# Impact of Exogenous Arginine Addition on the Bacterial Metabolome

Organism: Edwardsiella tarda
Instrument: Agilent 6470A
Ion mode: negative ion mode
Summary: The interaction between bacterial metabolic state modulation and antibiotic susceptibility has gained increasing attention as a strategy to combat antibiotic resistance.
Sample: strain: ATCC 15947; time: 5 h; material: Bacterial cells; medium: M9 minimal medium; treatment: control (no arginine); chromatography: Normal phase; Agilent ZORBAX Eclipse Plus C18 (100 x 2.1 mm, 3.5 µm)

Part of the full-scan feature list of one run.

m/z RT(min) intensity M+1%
582.2822 9.60 1.6e6 -
654.3250 9.60 1.3e6 -
618.3152 9.60 1.3e6 -
482.2884 9.60 1.3e6 -
537.2950 9.60 1.1e6 -
242.2197 9.60 7.7e5 -
591.3041 9.61 5.3e6 -
638.3337 9.61 4.6e6 38
463.2463 9.61 4.5e6 -
604.2877 9.61 4.4e6 34
124.0688 9.61 4.3e6 -
917.5169 9.61 4.2e6 38
624.3162 9.61 3.2e6 -
496.3101 9.61 3.1e6 -
631.2463 9.61 2.9e6 -
590.2724 9.61 2.7e6 -
533.2503 9.61 2.7e6 -
636.3142 9.61 2.6e6 -
550.2785 9.61 2.5e6 -
465.2621 9.61 2.4e6 -
480.2726 9.61 2.1e6 -
622.2994 9.61 2.0e6 -
590.3085 9.61 2.0e6 -
595.1981 9.61 1.9e6 -
622.3334 9.61 1.8e6 -
566.3092 9.61 1.4e6 -
916.5604 9.61 1.4e6 -
979.5536 9.61 1.3e6 -
515.2387 9.61 1.3e6 -
605.3204 9.61 1.2e6 -
960.5584 9.61 9.8e5 -
126.5719 9.61 7.4e5 -
606.3044 9.62 5.4e6 33
478.2555 9.62 5.3e6 -
337.2044 9.62 5.3e6 -
421.2517 9.62 5.1e6 -
574.2782 9.62 2.8e6 -
496.0670 9.62 2.5e6 -
115.9534 9.62 2.2e6 -
883.5122 9.62 2.0e6 -
542.2889 9.62 1.8e6 -
124.0718 9.62 1.8e6 -
120.8180 9.62 1.7e6 -
649.2755 9.62 1.5e6 -
888.5355 9.62 1.2e6 -
534.2832 9.62 1.2e6 -
120.8204 9.62 1.0e6 -
124.3194 9.62 8.2e5 -
303.1989 9.62 7.1e5 -
117.9272 9.63 4.2e6 -
953.5135 9.63 3.4e6 53
845.4936 9.63 2.1e6 -
548.2944 9.63 1.5e6 -
108.9388 9.63 1.2e6 -
832.4837 9.63 1.1e6 -
919.5330 9.64 3.4e6 66
128.9483 9.64 3.1e6 -
1011.5714 9.64 2.0e6 51
123.0682 9.64 8.3e5 -
582.3030 9.65 3.5e6 -
928.5325 9.65 3.1e6 -
674.4838 9.65 1.4e6 -
942.5473 9.65 1.3e6 -
108.8196 9.65 1.2e6 -
132.9470 9.65 1.1e6 -
102.9305 9.65 8.6e5 -
520.2264 9.65 3.4e6 -
217.8844 9.65 2.3e6 -
125.8120 9.65 1.1e6 -
433.5431 9.66 5.6e6 -
438.9909 9.66 4.9e6 -
217.8775 9.66 2.7e6 -
265.9316 9.66 2.4e6 -
589.1832 9.66 2.2e6 -
505.2790 9.66 1.7e6 -
313.2383 9.66 1.0e6 -
268.5441 9.67 2.5e6 -
224.8011 9.67 2.3e6 -
432.5664 9.68 4.3e6 -
511.2944 9.68 1.6e6 -
1308.7756 9.68 1.3e6 -
100.9244 9.68 6.6e5 -
109.3138 9.69 2.6e6 -
537.1772 9.69 1.9e6 -
268.2423 9.69 1.6e6 -
218.1289 9.69 1.3e6 -
149.4281 9.69 7.7e5 -
961.4811 9.69 4.9e6 -
831.4811 9.69 2.8e6 -
224.7953 9.69 2.8e6 -
435.5834 9.69 2.6e6 -
673.4816 9.69 2.3e6 -
1330.7575 9.69 1.8e6 -
1025.5839 9.69 1.7e6 -
218.1341 9.69 1.2e6 -
119.5753 9.70 7.6e5 -
972.7855 9.71 3.4e6 -
439.2589 9.71 5.3e6 -
449.3100 9.71 2.7e6 -
879.4756 9.71 2.0e6 -
565.2082 9.71 1.6e6 -
1307.7707 9.71 1.4e6 -
871.9882 9.71 1.4e6 -
637.3115 9.72 3.7e6 -
1329.7521 9.72 2.4e6 -
559.2876 9.72 1.9e6 -
108.7929 9.72 1.6e6 -
110.9838 9.72 1.2e6 -
249.2215 9.73 1.4e6 -
107.0403 9.73 7.7e5 -
654.3626 9.73 5.7e6 43
508.2923 9.73 1.9e6 -
434.6562 9.74 4.9e6 -
435.8393 9.74 2.6e6 -
437.0908 9.74 2.0e6 114
108.8353 9.74 1.7e6 -
108.7922 9.74 1.6e6 -
942.5465 9.74 1.3e6 -
268.1527 9.74 1.2e6 -
871.0456 9.74 9.7e5 -
435.8451 9.75 3.0e6 -
267.2540 9.75 2.9e6 -
365.2456 9.75 1.8e6 -
268.1569 9.76 1.0e6 -
512.2885 9.76 2.7e6 67
125.8120 9.77 1.1e6 -
109.3163 9.77 1.1e6 -
270.2410 9.77 9.0e5 -
321.2035 9.78 4.5e6 26
397.2260 9.78 1.5e6 -
353.1429 9.78 1.3e6 -
1030.4709 9.78 1.2e6 -
425.2494 9.79 1.5e6 -
711.4599 9.79 1.5e6 -
1351.7350 9.79 1.3e6 -
973.7863 9.79 1.3e6 -
267.1481 9.79 3.5e6 -
437.9634 9.80 3.8e6 -
667.4709 9.81 2.8e6 69
571.4979 9.81 2.1e6 -
125.8095 9.81 1.7e6 -
453.2829 9.81 1.3e6 -
310.9305 9.81 9.0e5 -
466.2925 9.82 2.9e6 -
565.2107 9.82 1.8e6 -
985.5560 9.82 1.3e6 -
268.2192 9.82 7.4e5 -
100.9244 9.82 7.1e5 -
537.1760 9.82 1.2e6 -
343.2473 9.82 1.1e6 -
381.2039 9.82 1.1e6 -
451.2670 9.82 1.2e6 -
173.9250 9.82 7.1e5 -
301.2165 9.83 2.6e6 -
451.2614 9.83 1.1e6 -
267.2462 9.84 3.5e6 -
267.2540 9.84 2.1e6 -
410.2373 9.85 1.7e6 -
1026.5917 9.85 8.5e5 -
432.7653 9.86 1.4e6 -
437.7581 9.86 1.4e6 -
267.3110 9.87 3.6e6 19
435.1169 9.87 2.3e6 -
158.9772 9.87 1.0e6 -
117.9272 9.87 5.0e6 -
435.1364 9.87 3.5e6 -
438.9949 9.87 2.9e6 -
241.2162 9.87 1.6e6 -
437.0819 9.87 1.3e6 -
115.8959 9.87 1.2e6 -
268.1533 9.87 8.1e5 -
409.2364 9.88 6.1e6 -
434.6551 9.88 3.3e6 -
412.1896 9.88 2.4e6 -
267.3185 9.88 2.4e6 -
265.9310 9.88 1.8e6 -
268.5443 9.88 1.7e6 -
563.3104 9.88 1.4e6 -
125.8120 9.88 1.0e6 -
432.5626 9.89 4.4e6 -
367.2410 9.89 3.1e6 -
123.0801 9.89 2.6e6 -
465.2620 9.89 2.3e6 -
102.9554 9.89 8.9e5 -
429.1933 9.89 5.3e6 38
224.7899 9.89 2.2e6 -
492.7731 9.89 1.8e6 -
109.3163 9.89 1.1e6 -
115.9420 9.89 1.1e6 -
324.1335 9.89 9.0e5 -
950.5503 9.90 4.5e6 50
115.9212 9.90 1.2e6 -
130.9149 9.90 1.1e6 -
134.9204 9.90 9.9e5 -
1386.8084 9.90 9.5e5 -
303.1993 9.90 6.7e5 -
985.6269 9.91 5.8e6 64
492.1026 9.91 3.9e6 -
628.2852 9.91 3.2e6 -
495.5928 9.91 2.1e6 -
